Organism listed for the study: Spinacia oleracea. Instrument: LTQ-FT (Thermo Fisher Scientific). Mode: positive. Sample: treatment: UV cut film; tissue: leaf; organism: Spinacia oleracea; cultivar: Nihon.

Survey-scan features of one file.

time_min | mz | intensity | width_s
23.42 | 502.588 | 1.2e4 | 8
23.42 | 309.998 | 9.3e3 | 14
23.46 | 691.040 | 2.4e4 | 65
23.46 | 614.259 | 2.3e4 | 47
23.46 | 789.757 | 2.0e4 | 12
23.46 | 691.023 | 1.9e4 | 18
23.46 | 552.837 | 1.9e4 | 24
23.46 | 921.371 | 1.5e4 | 39
23.46 | 1105.643 | 1.5e4 | 18
23.46 | 460.697 | 1.4e4 | 30
23.46 | 368.559 | 9.4e3 | 31
23.49 | 425.260 | 1.4e4 | 32
23.49 | 484.186 | 1.4e4 | 8
23.49 | 1043.492 | 1.3e4 | 10
23.49 | 1089.405 | 8.2e3 | 6
23.53 | 826.305 | 1.2e4 | 8
23.53 | 780.293 | 9.1e3 | 7
23.56 | 708.362 | 1.7e4 | 12
23.56 | 921.349 | 1.1e4 | 14
23.56 | 249.206 | 7.7e3 | 15
23.56 | 639.241 | 7.6e3 | 9
23.56 | 539.591 | 7.6e3 | 9
23.59 | 839.372 | 2.2e4 | 15
23.59 | 308.001 | 1.4e4 | 13
23.59 | 541.282 | 9.0e3 | 21
23.62 | 469.354 | 1.4e4 | 30
23.62 | 841.352 | 1.2e4 | 9
23.65 | 350.117 | 2.3e4 | 7
23.65 | 1139.657 | 1.4e4 | 55
23.65 | 1177.493 | 1.2e4 | 11
23.68 | 654.351 | 1.1e4 | 7
23.68 | 785.382 | 1.1e4 | 9
23.71 | 509.130 | 2.3e4 | 9
23.71 | 266.233 | 8.9e3 | 35
23.74 | 394.890 | 1.6e4 | 42
23.74 | 425.268 | 1.3e4 | 11
23.74 | 827.409 | 1.1e4 | 8
23.74 | 787.398 | 9.8e3 | 10
23.74 | 965.261 | 7.7e3 | 8
23.77 | 614.273 | 2.1e4 | 19
23.77 | 878.404 | 1.8e4 | 6
23.77 | 552.849 | 1.7e4 | 11
23.77 | 1039.468 | 1.6e4 | 10
23.77 | 1025.507 | 1.5e4 | 8
23.77 | 502.590 | 1.3e4 | 10
23.77 | 308.001 | 1.3e4 | 15
23.77 | 460.704 | 1.2e4 | 24
23.77 | 431.184 | 1.1e4 | 8
23.77 | 368.568 | 9.3e3 | 13
23.77 | 780.303 | 9.0e3 | 10
23.77 | 551.855 | 8.6e3 | 54
23.77 | 251.128 | 8.5e3 | 8
23.81 | 933.456 | 1.9e4 | 8
23.81 | 1382.067 | 1.3e4 | 27
23.81 | 1105.668 | 1.2e4 | 30
23.81 | 381.036 | 1.2e4 | 179
23.81 | 633.240 | 9.3e3 | 10
23.84 | 903.389 | 2.7e4 | 9
23.84 | 236.184 | 2.6e4 | 7
23.84 | 721.283 | 1.7e4 | 6
23.84 | 614.282 | 1.5e4 | 11
23.84 | 1091.530 | 1.2e4 | 8
23.84 | 1081.479 | 9.7e3 | 6
23.84 | 665.391 | 8.6e3 | 7
23.87 | 789.793 | 1.8e4 | 15
23.87 | 1382.103 | 1.4e4 | 13
23.87 | 460.718 | 1.4e4 | 13
23.87 | 763.294 | 1.4e4 | 7
23.87 | 839.337 | 1.2e4 | 7
23.87 | 855.331 | 9.0e3 | 15
23.87 | 818.413 | 7.8e3 | 19
23.90 | 921.397 | 1.4e4 | 34
23.90 | 695.365 | 1.1e4 | 11
23.93 | 1119.525 | 1.8e4 | 7
23.93 | 693.278 | 1.3e4 | 7
23.93 | 541.282 | 1.2e4 | 17
23.93 | 308.124 | 1.0e4 | 7
23.93 | 368.565 | 9.0e3 | 11
23.93 | 821.325 | 7.7e3 | 9
23.93 | 249.206 | 7.4e3 | 15
23.96 | 921.419 | 1.1e4 | 19
23.99 | 950.446 | 1.4e4 | 11
23.99 | 833.216 | 1.2e4 | 9
23.99 | 425.283 | 1.0e4 | 15
23.99 | 266.233 | 9.1e3 | 13
24.02 | 236.184 | 2.3e4 | 15
24.02 | 889.342 | 1.5e4 | 15
24.02 | 309.998 | 1.1e4 | 38
24.02 | 269.139 | 8.0e3 | 13
24.06 | 691.055 | 2.4e4 | 38
24.06 | 614.275 | 2.2e4 | 14
24.06 | 789.775 | 1.8e4 | 36
24.06 | 460.708 | 1.3e4 | 32
24.06 | 502.593 | 1.3e4 | 29
24.06 | 425.268 | 1.3e4 | 10
24.06 | 394.895 | 1.2e4 | 42
24.06 | 610.222 | 1.1e4 | 8
24.09 | 1123.682 | 2.0e4 | 57
24.09 | 552.843 | 1.9e4 | 12
24.09 | 502.584 | 1.5e4 | 10
24.09 | 394.890 | 1.5e4 | 12
24.09 | 551.353 | 1.3e4 | 11
24.09 | 610.213 | 9.5e3 | 46
24.09 | 368.566 | 9.4e3 | 8
24.09 | 345.534 | 8.6e3 | 13
24.09 | 837.392 | 7.6e3 | 8
24.12 | 855.403 | 2.1e4 | 12
24.15 | 236.184 | 2.2e4 | 14
24.15 | 691.042 | 1.5e4 | 8
24.15 | 612.210 | 9.6e3 | 55
24.15 | 382.030 | 7.7e3 | 34
24.19 | 1083.360 | 2.8e4 | 8
24.19 | 1234.034 | 1.1e4 | 6
24.19 | 1455.508 | 9.1e3 | 6
24.22 | 544.234 | 1.9e4 | 10
24.22 | 552.863 | 1.7e4 | 12
24.22 | 874.242 | 1.7e4 | 10
24.22 | 394.915 | 7.9e3 | 12
24.25 | 691.070 | 2.4e4 | 35
24.25 | 614.288 | 2.2e4 | 12
24.25 | 502.601 | 1.4e4 | 27
24.25 | 812.420 | 1.1e4 | 33
24.25 | 519.208 | 7.6e3 | 8
24.29 | 785.179 | 1.9e4 | 12
24.29 | 541.282 | 1.3e4 | 14
24.29 | 691.093 | 1.2e4 | 14
24.29 | 614.306 | 1.1e4 | 14
24.29 | 552.875 | 1.0e4 | 14
24.32 | 1140.659 | 8.6e3 | 55
24.32 | 1125.690 | 7.9e3 | 12
24.32 | 611.162 | 7.6e3 | 10
24.35 | 540.948 | 2.8e4 | 53
24.35 | 691.058 | 2.3e4 | 8
24.35 | 789.776 | 1.9e4 | 8
24.35 | 552.851 | 1.9e4 | 30
24.35 | 394.899 | 1.5e4 | 40
24.35 | 1382.082 | 1.3e4 | 14
24.35 | 368.572 | 1.0e4 | 48
24.38 | 677.283 | 1.6e4 | 8
24.38 | 788.277 | 1.3e4 | 8
24.38 | 825.394 | 7.4e3 | 11
24.42 | 979.447 | 3.0e4 | 20
24.42 | 552.841 | 8.5e3 | 15
24.45 | 789.732 | 9.7e3 | 9
24.45 | 425.248 | 8.1e3 | 17
24.48 | 714.320 | 2.8e4 | 7
24.48 | 249.206 | 9.3e3 | 24
24.48 | 1380.370 | 8.3e3 | 8
24.51 | 1025.279 | 2.4e4 | 8
24.51 | 1042.306 | 1.5e4 | 12
24.51 | 349.150 | 1.5e4 | 10
24.51 | 587.125 | 1.4e4 | 8
24.51 | 309.998 | 1.3e4 | 15
24.51 | 1363.346 | 1.3e4 | 8
24.51 | 460.723 | 1.2e4 | 28
24.54 | 339.072 | 1.7e4 | 16
24.54 | 815.278 | 7.5e3 | 8
24.57 | 719.105 | 9.9e3 | 22
24.61 | 878.678 | 8.3e3 | 12
24.61 | 1069.118 | 8.2e3 | 13
24.61 | 368.570 | 8.1e3 | 14
24.61 | 1317.513 | 7.9e3 | 22
24.61 | 266.233 | 7.8e3 | 30
24.61 | 865.645 | 7.3e3 | 8
24.64 | 1161.239 | 1.9e4 | 10
24.64 | 308.001 | 1.1e4 | 51
24.64 | 715.093 | 1.1e4 | 18
24.64 | 1407.184 | 9.3e3 | 10
24.64 | 356.098 | 9.1e3 | 16
24.64 | 694.142 | 8.0e3 | 16
24.64 | 699.118 | 7.5e3 | 18
24.68 | 614.278 | 2.1e4 | 26
24.68 | 236.184 | 1.8e4 | 8
24.68 | 631.146 | 1.2e4 | 8
24.68 | 1105.675 | 1.1e4 | 24
24.68 | 765.990 | 1.0e4 | 14
24.68 | 517.193 | 8.5e3 | 10
24.68 | 1318.518 | 8.3e3 | 18
24.71 | 688.182 | 2.3e4 | 16
24.71 | 1148.482 | 1.7e4 | 22
24.71 | 1001.460 | 1.5e4 | 6
24.71 | 1285.412 | 1.2e4 | 22
24.71 | 731.056 | 1.0e4 | 18
24.71 | 817.220 | 8.7e3 | 6
24.75 | 653.301 | 1.6e4 | 18
24.78 | 597.240 | 2.7e4 | 8
24.82 | 308.001 | 1.1e4 | 13
24.82 | 616.291 | 9.3e3 | 13
24.82 | 611.365 | 8.0e3 | 8
24.85 | 350.117 | 2.2e4 | 21
24.85 | 755.335 | 2.1e4 | 8
24.85 | 309.998 | 1.3e4 | 47
24.88 | 236.184 | 2.3e4 | 20
24.88 | 1139.657 | 1.1e4 | 13
24.88 | 610.213 | 1.1e4 | 11
24.88 | 541.281 | 1.0e4 | 13
24.88 | 533.130 | 9.6e3 | 5
24.91 | 509.130 | 2.5e4 | 7
24.91 | 913.481 | 2.5e4 | 7
24.91 | 455.353 | 2.3e4 | 7
24.91 | 574.281 | 2.2e4 | 10
24.91 | 1123.682 | 2.1e4 | 21
24.91 | 825.392 | 1.3e4 | 11
24.91 | 1149.502 | 1.1e4 | 11
24.91 | 425.289 | 1.1e4 | 27
24.94 | 540.948 | 2.5e4 | 18
24.99 | 394.901 | 2.2e4 | 18
24.99 | 368.575 | 1.5e4 | 22
24.99 | 325.209 | 8.1e3 | 9
25.02 | 1132.390 | 2.5e4 | 15
25.02 | 1062.240 | 1.8e4 | 15
25.02 | 460.714 | 1.7e4 | 18
25.02 | 425.268 | 1.6e4 | 12
25.02 | 1071.467 | 1.5e4 | 20
25.02 | 460.706 | 1.4e4 | 19
25.02 | 359.757 | 9.7e3 | 12
25.02 | 266.233 | 9.2e3 | 35
25.02 | 368.568 | 8.9e3 | 25
25.05 | 552.843 | 2.8e4 | 8
25.05 | 502.581 | 2.7e4 | 12
25.05 | 394.888 | 2.7e4 | 6
25.05 | 552.835 | 2.6e4 | 10
25.05 | 425.263 | 2.6e4 | 5
25.05 | 460.701 | 2.4e4 | 5
25.05 | 368.563 | 2.1e4 | 5
25.05 | 394.896 | 1.9e4 | 10
25.05 | 502.587 | 1.7e4 | 8
25.05 | 368.570 | 1.4e4 | 8
25.05 | 1045.116 | 1.3e4 | 12
25.05 | 327.691 | 1.1e4 | 10
25.05 | 269.798 | 9.1e3 | 23
25.05 | 179.867 | 8.5e3 | 23
25.08 | 639.251 | 2.9e4 | 8
25.08 | 347.077 | 2.2e4 | 12
25.08 | 921.379 | 2.2e4 | 8
25.08 | 502.575 | 2.0e4 | 10
25.08 | 394.883 | 1.9e4 | 11
25.08 | 425.258 | 1.6e4 | 13
25.08 | 524.087 | 1.2e4 | 8
25.08 | 359.749 | 1.1e4 | 15
25.08 | 269.793 | 8.9e3 | 17
25.10 | 921.432 | 2.2e4 | 8
25.10 | 502.598 | 2.0e4 | 20
25.10 | 425.279 | 2.0e4 | 22
25.10 | 502.608 | 1.6e4 | 20
25.10 | 614.309 | 1.6e4 | 12
25.10 | 425.291 | 1.5e4 | 7
25.10 | 394.910 | 1.3e4 | 29
25.10 | 691.100 | 1.2e4 | 10
25.10 | 308.001 | 1.1e4 | 34
25.10 | 378.030 | 9.0e3 | 21
25.10 | 325.215 | 7.8e3 | 18
25.10 | 1045.250 | 7.7e3 | 10
25.13 | 394.906 | 1.5e4 | 45
25.13 | 541.281 | 9.5e3 | 18
25.13 | 368.584 | 8.5e3 | 33
25.19 | 588.260 | 1.9e4 | 7
25.19 | 994.956 | 1.0e4 | 10
25.19 | 249.206 | 9.3e3 | 33
25.19 | 567.135 | 8.8e3 | 7
25.21 | 692.367 | 2.5e4 | 7
25.21 | 691.048 | 1.7e4 | 7
25.24 | 587.177 | 1.6e4 | 8
25.24 | 614.285 | 1.3e4 | 8
25.27 | 541.281 | 1.1e4 | 24
25.27 | 546.249 | 9.9e3 | 5
25.30 | 649.235 | 1.5e4 | 8
25.30 | 812.420 | 1.2e4 | 19
25.30 | 1105.545 | 1.0e4 | 5
25.35 | 350.117 | 2.6e4 | 26
25.35 | 691.090 | 2.2e4 | 5
25.35 | 614.304 | 2.0e4 | 7
25.35 | 552.875 | 1.8e4 | 7
25.35 | 818.288 | 1.3e4 | 7
25.38 | 669.167 | 9.9e3 | 11
25.38 | 616.291 | 9.6e3 | 9
25.38 | 551.854 | 8.6e3 | 26
25.41 | 425.300 | 1.2e4 | 9
25.41 | 394.922 | 1.2e4 | 5
25.41 | 607.203 | 7.9e3 | 9
25.44 | 378.030 | 9.1e3 | 44
25.47 | 451.164 | 2.3e4 | 10
25.47 | 692.367 | 1.6e4 | 7
25.47 | 1140.660 | 1.2e4 | 37
25.47 | 468.191 | 8.0e3 | 7
25.47 | 376.033 | 7.4e3 | 27
25.50 | 614.292 | 2.4e4 | 15
25.50 | 691.075 | 2.2e4 | 14
25.50 | 552.864 | 2.0e4 | 14
25.50 | 789.797 | 1.8e4 | 14
25.50 | 394.907 | 1.5e4 | 10
25.50 | 502.605 | 1.5e4 | 17
25.50 | 772.362 | 1.3e4 | 8
25.50 | 460.721 | 1.3e4 | 15
25.50 | 309.998 | 1.1e4 | 15
25.53 | 691.062 | 1.7e4 | 10
25.56 | 695.293 | 1.8e4 | 12
25.56 | 614.280 | 1.6e4 | 10
25.56 | 1120.733 | 1.5e4 | 45
25.56 | 552.854 | 1.5e4 | 10
25.56 | 425.276 | 1.3e4 | 5
25.56 | 1105.703 | 1.3e4 | 20
25.56 | 616.291 | 1.2e4 | 8
25.56 | 394.899 | 1.1e4 | 6
25.56 | 502.597 | 1.0e4 | 10
25.61 | 1139.656 | 1.4e4 | 40
25.64 | 691.102 | 2.2e4 | 18
25.64 | 921.460 | 1.4e4 | 12
25.64 | 502.624 | 1.4e4 | 15
25.64 | 460.738 | 1.3e4 | 37
25.64 | 269.803 | 7.6e3 | 21
25.64 | 359.735 | 7.5e3 | 29
25.67 | 1133.505 | 2.9e4 | 17
25.67 | 309.998 | 1.3e4 | 37
25.70 | 552.873 | 1.6e4 | 12
25.75 | 1147.484 | 3.0e4 | 10
25.75 | 771.402 | 2.6e4 | 10
25.75 | 823.377 | 1.8e4 | 10
25.75 | 1115.389 | 1.5e4 | 8
25.75 | 809.397 | 1.3e4 | 18
25.78 | 614.313 | 2.3e4 | 17
25.78 | 460.731 | 1.8e4 | 23
25.78 | 394.918 | 1.4e4 | 13
25.81 | 541.281 | 1.4e4 | 11
25.83 | 614.303 | 2.7e4 | 15
25.83 | 789.813 | 2.1e4 | 47
25.83 | 1043.234 | 1.7e4 | 8
25.83 | 839.336 | 1.1e4 | 8
25.86 | 394.913 | 1.9e4 | 25
25.86 | 368.587 | 1.1e4 | 25
25.86 | 249.206 | 9.2e3 | 59
25.89 | 394.900 | 1.8e4 | 8
25.89 | 381.036 | 1.3e4 | 25
25.89 | 691.047 | 1.2e4 | 10
25.89 | 368.575 | 1.2e4 | 8
25.89 | 425.259 | 7.9e3 | 8
25.91 | 361.092 | 1.9e4 | 10
25.91 | 308.001 | 1.9e4 | 12
25.91 | 1090.272 | 1.8e4 | 10
25.91 | 376.033 | 8.3e3 | 22
25.91 | 327.691 | 7.9e3 | 12
25.91 | 538.106 | 7.7e3 | 8
25.94 | 691.091 | 2.9e4 | 34
25.94 | 1078.477 | 2.5e4 | 12
25.94 | 1382.134 | 2.1e4 | 34
25.94 | 502.615 | 1.9e4 | 19
25.94 | 368.582 | 1.2e4 | 25
25.94 | 1097.702 | 8.5e3 | 7
25.94 | 1012.611 | 7.4e3 | 10
25.97 | 614.307 | 2.8e4 | 12
25.97 | 552.877 | 2.4e4 | 19
25.97 | 1105.724 | 1.9e4 | 29
25.97 | 425.292 | 1.8e4 | 22
25.97 | 921.444 | 1.6e4 | 22
25.97 | 886.237 | 1.0e4 | 14
25.97 | 1104.708 | 7.7e3 | 32
26.00 | 547.146 | 1.5e4 | 7
26.00 | 614.330 | 1.3e4 | 7
26.00 | 789.834 | 1.2e4 | 9
26.00 | 588.260 | 1.0e4 | 10
26.03 | 541.282 | 1.7e4 | 41
26.03 | 1093.495 | 1.0e4 | 7
26.06 | 693.278 | 1.8e4 | 16
26.06 | 769.148 | 9.9e3 | 7
26.09 | 809.397 | 2.7e4 | 22
26.09 | 236.184 | 2.4e4 | 36
26.09 | 502.621 | 1.0e4 | 14
26.09 | 659.273 | 7.7e3 | 14
26.14 | 614.274 | 1.1e4 | 9
26.14 | 691.050 | 1.1e4 | 11
26.14 | 614.284 | 1.1e4 | 13
26.14 | 552.845 | 9.7e3 | 11
26.14 | 308.001 | 8.2e3 | 20
26.14 | 921.409 | 8.1e3 | 9
26.17 | 350.117 | 2.7e4 | 63
26.17 | 552.853 | 8.0e3 | 9
26.20 | 679.371 | 1.3e4 | 7
26.20 | 381.036 | 9.8e3 | 29
26.27 | 614.302 | 1.9e4 | 19
26.30 | 1125.688 | 7.9e3 | 24
26.33 | 691.080 | 2.2e4 | 54
26.33 | 789.800 | 1.7e4 | 46
26.33 | 502.607 | 1.3e4 | 40
26.33 | 425.281 | 1.2e4 | 24
26.33 | 1008.865 | 9.2e3 | 10
26.33 | 309.998 | 8.6e3 | 11
26.36 | 614.293 | 2.0e4 | 47
26.36 | 460.723 | 1.2e4 | 14
26.39 | 552.869 | 1.7e4 | 32
26.39 | 1105.710 | 1.4e4 | 42
26.39 | 394.908 | 1.4e4 | 52
26.39 | 921.437 | 1.3e4 | 52
26.39 | 359.736 | 7.8e3 | 36
26.43 | 1414.652 | 1.9e4 | 6
26.43 | 1119.527 | 1.3e4 | 12
26.43 | 679.370 | 1.2e4 | 19
26.43 | 368.580 | 9.2e3 | 12
26.46 | 236.184 | 2.3e4 | 15
26.46 | 425.275 | 1.2e4 | 15
26.46 | 502.597 | 1.1e4 | 17
